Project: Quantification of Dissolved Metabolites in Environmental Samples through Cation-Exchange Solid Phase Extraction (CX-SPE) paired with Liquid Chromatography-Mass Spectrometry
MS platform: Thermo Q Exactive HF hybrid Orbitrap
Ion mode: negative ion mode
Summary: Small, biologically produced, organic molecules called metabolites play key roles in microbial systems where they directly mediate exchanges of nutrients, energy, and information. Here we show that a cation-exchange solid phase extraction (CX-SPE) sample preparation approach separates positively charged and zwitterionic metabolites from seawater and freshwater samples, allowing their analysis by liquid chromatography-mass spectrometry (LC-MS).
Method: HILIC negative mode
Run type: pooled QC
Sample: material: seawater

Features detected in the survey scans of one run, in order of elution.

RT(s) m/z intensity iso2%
395 198.078 1.8e5 -
395 116.024 1.6e5 -
395 119.061 1.5e5 -
395 160.051 1.5e5 -
395 185.083 1.4e5 -
395 190.073 1.4e5 -
395 146.035 1.3e5 -
395 133.040 1.3e5 -
395 200.094 1.3e5 -
395 174.078 1.2e5 -
395 119.024 1.0e5 -
395 204.089 9.2e4 -
395 107.037 8.9e4 -
395 228.089 8.3e4 -
395 174.067 7.8e4 -
395 142.040 7.5e4 -
395 158.072 7.3e4 -
395 243.100 7.1e4 -
395 188.057 7.0e4 -
395 115.029 6.9e4 -
395 183.983 6.6e4 -
395 212.019 5.2e4 -
395 242.104 5.2e4 -
395 123.019 5.0e4 -
395 150.030 4.9e4 -
395 178.062 4.9e4 -
395 197.083 4.7e4 -
395 176.094 4.5e4 -
395 199.062 4.5e4 -
395 215.093 4.5e4 -
395 147.030 4.3e4 -
396 87.044 2.9e5 -
396 214.080 1.7e5 -
396 167.053 1.1e5 -
396 156.066 6.9e4 -
396 61.027 6.7e4 -
396 149.060 5.7e4 -
396 166.014 4.0e4 -
397 135.944 3.2e5 -
397 157.086 4.3e4 -
398 170.082 4.5e4 -
398 228.932 4.5e4 -
400 108.019 1.1e5 -
400 379.139 3.9e4 -
401 79.956 2.3e5 -
401 66.009 1.5e5 -
401 167.053 1.1e5 -
401 366.036 3.8e4 -
402 116.928 1.1e5 -
402 184.109 6.5e4 -
402 191.057 5.0e4 -
402 241.072 4.0e4 -
403 156.944 3.8e4 -
405 205.007 7.3e4 -
405 165.022 6.5e4 -
405 170.101 4.8e4 -
405 227.548 4.4e4 -
405 198.989 4.0e4 -
405 94.004 3.9e4 -
406 139.998 8.2e4 -
406 171.831 5.5e4 -
407 200.057 4.8e4 -
407 124.001 4.0e4 -
408 137.940 1.3e5 -
408 233.155 4.1e4 -
409 189.491 8.5e4 -
409 167.836 7.0e4 -
409 61.027 6.4e4 -
409 326.188 5.0e4 -
410 69.008 6.7e4 -
410 181.991 5.1e4 -
410 61.010 4.6e4 -
410 560.877 4.1e4 -
411 136.040 9.3e4 -
411 76.987 7.3e4 -
411 118.029 7.1e4 -
411 459.066 6.9e4 -
411 304.203 6.3e4 -
411 94.997 4.6e4 -
411 393.010 4.0e4 -
411 79.956 2.9e5 -
411 156.996 8.8e4 -
411 61.003 8.2e4 -
411 87.019 4.8e4 -
412 201.002 2.2e5 -
412 61.017 1.4e5 -
412 422.995 1.2e5 -
412 401.013 6.6e4 -
412 257.962 5.8e4 -
412 212.016 5.2e4 -
412 283.985 4.7e4 -
413 373.968 2.3e5 -
413 168.058 1.4e5 -
413 261.977 1.2e5 -
413 451.946 9.2e4 -
413 169.834 7.2e4 -
413 227.543 5.8e4 -
414 389.047 1.3e5 -
414 412.094 7.0e4 -
414 211.998 6.0e4 -
414 155.988 5.2e4 -
414 61.010 4.7e4 -
414 111.008 4.0e4 -
415 61.996 3.3e5 -
415 63.991 5.8e4 -
415 200.735 4.4e4 -
416 202.991 3.1e5 -
416 61.115 2.2e5 -
416 188.506 8.9e4 -
416 189.002 4.8e4 -
417 114.935 2.9e5 -
417 119.034 1.1e5 -
417 284.981 1.1e5 -
417 310.131 5.1e4 -
417 166.014 4.8e4 -
417 201.089 4.1e4 -
417 312.173 4.0e4 -
418 61.027 7.7e4 -
418 125.899 5.7e4 -
418 191.009 5.7e4 -
418 171.102 4.6e4 -
418 258.922 4.6e4 -
418 189.982 4.4e4 -
419 258.045 6.8e4 -
419 149.986 5.0e4 -
420 65.997 2.0e5 -
420 203.493 6.3e4 -
420 242.105 5.5e4 -
420 92.033 5.3e4 -
420 142.040 4.8e4 -
420 378.146 4.6e4 -
420 257.240 4.3e4 -
420 176.057 3.8e4 -
422 214.080 1.7e5 -
422 61.017 1.3e5 -
422 100.960 5.5e4 -
423 90.009 1.9e5 -
423 76.987 7.0e4 -
423 103.039 6.7e4 -
423 183.495 6.6e4 -
423 123.067 6.3e4 -
423 107.037 5.6e4 -
423 227.105 5.0e4 -
423 204.089 4.4e4 -
423 137.046 3.9e4 -
423 147.030 3.8e4 -
424 241.218 4.5e4 -
424 138.030 4.2e4 -
424 112.039 3.8e4 -
425 167.053 1.4e5 -
425 202.029 6.0e4 -
426 227.093 9.5e4 -
427 328.046 3.0e5 -
427 136.991 9.2e4 -
427 212.132 5.6e4 -
427 166.093 3.8e4 -
427 115.014 9.9e4 -
428 183.992 4.0e4 -
429 161.045 1.4e5 -
429 211.007 4.1e4 -
430 116.034 1.8e5 -
430 94.963 4.7e4 -
430 184.002 3.9e4 -
431 107.060 7.1e4 -
431 198.501 4.8e4 -
431 165.041 4.6e4 -
432 215.129 1.1e5 -
433 312.012 8.9e4 -
433 212.018 6.0e4 -
433 269.249 3.8e4 -
434 137.046 4.0e4 -
434 226.010 3.9e4 -
435 197.999 1.8e5 -
435 66.009 1.7e5 -
435 93.008 1.2e5 -
435 140.046 6.7e4 -
435 193.073 4.6e4 -
436 68.013 3.3e5 -
436 136.051 3.0e5 -
436 138.067 1.4e5 -
436 162.078 9.4e4 -
436 89.013 8.4e4 -
436 110.043 6.1e4 -
436 152.046 5.9e4 -
436 76.987 5.3e4 -
436 148.062 4.4e4 -
436 79.029 3.9e4 -
436 95.060 3.8e4 -
436 223.074 3.8e4 -
437 79.956 2.4e5 -
437 164.035 9.8e4 -
438 355.099 1.2e5 -
438 148.043 6.4e4 -
438 269.104 4.0e4 -
439 61.001 2.0e5 -
439 162.030 4.2e4 -
440 140.986 1.6e5 -
440 188.939 8.9e4 -
440 136.942 4.7e4 -
440 239.988 3.8e4 -
441 242.013 6.4e4 -
442 419.187 4.4e4 -
443 173.083 3.2e5 -
443 146.072 3.0e5 -
443 147.067 2.9e5 -
443 122.035 2.7e5 -
443 186.078 2.5e5 -
443 175.062 2.5e5 -
443 146.965 2.4e5 -
443 135.067 2.4e5 -
443 90.009 2.3e5 -
443 200.094 2.2e5 -
443 144.056 2.2e5 -
443 105.045 2.1e5 -
443 225.090 2.0e5 -
443 172.062 1.9e5 -
443 235.122 1.9e5 -
443 160.062 1.9e5 -
443 108.019 1.8e5 -
443 189.078 1.8e5 -
443 63.991 1.7e5 -
443 198.078 1.7e5 -
443 108.056 1.7e5 -
443 210.079 1.6e5 -
443 293.177 1.5e5 -
443 183.067 1.5e5 -
443 184.062 1.5e5 -
443 179.057 1.5e5 -
443 185.083 1.4e5 -
443 202.073 1.4e5 -
443 104.024 1.4e5 -
443 155.036 1.3e5 -
443 149.046 1.3e5 -
443 228.070 1.2e5 -
443 158.072 1.1e5 -
443 134.864 1.1e5 -
443 201.077 1.0e5 -
443 216.089 9.9e4 -
443 224.094 9.6e4 -
443 239.106 9.6e4 -
443 228.089 9.5e4 -
443 346.873 9.4e4 -
443 191.094 9.4e4 -
443 116.025 9.4e4 -
443 135.056 9.1e4 -
443 110.071 9.0e4 -
443 174.067 8.5e4 -
443 158.047 8.4e4 -
443 174.078 8.2e4 -
443 156.056 8.0e4 -
443 221.155 7.6e4 -
443 127.051 7.3e4 -
443 84.019 7.1e4 -
443 94.004 7.0e4 -
443 151.062 6.9e4 -
443 265.158 6.9e4 -
443 149.083 6.8e4 -
443 199.062 6.8e4 -
443 164.046 6.8e4 -
443 109.051 6.8e4 -
443 191.057 6.7e4 -
443 178.062 6.7e4 -
443 292.192 6.0e4 -
443 88.987 5.8e4 -
443 243.100 5.6e4 -
443 205.073 5.4e4 -
443 242.105 5.4e4 -
443 255.100 5.2e4 -
443 151.051 5.1e4 -
443 188.057 4.9e4 -
443 122.071 4.6e4 -
443 136.862 4.4e4 -
443 95.060 4.4e4 -
443 150.030 4.3e4 -
443 229.072 4.1e4 -
443 240.089 4.0e4 -
443 254.104 4.0e4 -
443 273.077 3.9e4 -
443 159.067 3.1e5 -
443 162.067 1.6e5 -
443 381.204 1.4e5 -
443 134.072 1.2e5 -
443 237.089 8.1e4 -
443 139.051 6.5e4 -
443 88.003 6.5e4 -
443 112.040 6.1e4 -
443 199.098 5.7e4 -
443 176.083 5.6e4 -
443 348.870 5.5e4 -
443 188.093 5.2e4 -
443 154.061 4.6e4 -
443 235.074 4.5e4 -
445 114.019 2.7e5 -
445 130.087 2.6e5 -
445 194.994 2.5e5 -
445 131.084 1.2e5 -
445 108.995 3.8e4 -
446 203.489 1.5e5 -
446 288.059 7.2e4 -
446 190.002 5.9e4 -
447 142.050 4.2e4 -
448 94.997 5.0e4 -
448 130.050 4.7e4 -
448 421.170 3.9e4 -
449 250.037 2.0e5 -
449 166.093 3.8e4 -
449 302.001 3.8e4 -
450 199.062 4.1e4 -
451 172.007 2.5e5 -
451 193.050 2.0e5 -
451 560.877 3.8e4 -
452 79.956 2.5e5 -
452 144.066 8.4e4 -
453 125.899 7.0e4 -
453 471.944 4.4e4 -
453 312.029 4.2e4 -
454 149.060 6.2e4 -
457 144.030 5.2e4 -
457 191.997 5.1e4 -
457 94.029 1.2e5 -
457 152.002 6.3e4 -
458 178.997 5.6e4 -
459 292.105 1.0e5 -
460 93.034 2.7e5 -
461 132.867 1.8e5 -
461 146.072 1.6e5 -
461 200.002 1.4e5 -
461 134.864 1.1e5 -
461 326.188 4.8e4 -
461 312.173 4.7e4 -
461 265.158 3.9e4 -
462 152.986 2.7e5 -
462 90.009 1.5e5 -
462 123.901 1.5e5 -
462 116.025 1.1e5 -
462 198.078 9.7e4 -
462 119.061 8.7e4 -
462 93.972 7.4e4 -
462 156.056 5.2e4 -
462 199.073 4.1e4 -
462 142.040 4.0e4 -
463 137.986 3.1e5 -
464 61.036 5.7e4 -
465 123.970 2.5e5 -
466 119.034 9.0e4 -
466 94.963 5.2e4 -
466 148.113 3.9e4 -
467 146.045 2.3e5 -
467 384.080 5.6e4 -
468 203.083 2.4e5 -
468 194.973 1.0e5 -
468 148.062 4.3e4 -
469 184.001 9.6e4 -
469 61.018 7.2e4 -
469 61.027 6.2e4 -
469 194.013 5.6e4 -
469 123.067 5.0e4 -
469 123.019 4.7e4 -
469 171.102 4.5e4 -
469 140.046 4.1e4 -
470 61.017 1.3e5 -
471 61.996 2.4e5 -
471 203.489 1.1e5 -
471 119.946 3.9e4 -
472 122.035 1.9e5 -
472 138.067 1.2e5 -
472 257.940 1.0e5 -
472 216.089 7.4e4 -
472 138.030 4.5e4 -
472 178.062 4.4e4 -
472 94.040 3.9e4 -
472 100.052 3.8e4 -
472 151.062 3.8e4 -
473 109.991 1.1e5 -
473 125.899 6.6e4 -
473 84.044 4.2e4 -
473 139.975 3.9e4 -
475 122.035 1.7e5 -
475 158.072 4.2e4 -
475 560.877 4.0e4 -
476 94.962 4.9e4 -
479 78.966 2.4e5 -
479 286.913 1.6e5 -
479 233.925 6.9e4 -
479 211.280 4.6e4 -
480 267.074 2.3e5 -
480 94.997 5.7e4 -
480 61.010 3.8e4 -
481 194.906 8.2e4 -
481 102.019 4.3e4 -
481 207.050 4.1e4 -
482 200.986 1.3e5 -
483 61.002 1.3e5 -
483 227.540 3.9e4 -
485 161.083 6.3e4 -
485 98.035 5.6e4 -
486 61.997 2.5e5 -
486 135.031 7.2e4 -
486 191.094 6.2e4 -
486 158.047 5.2e4 -
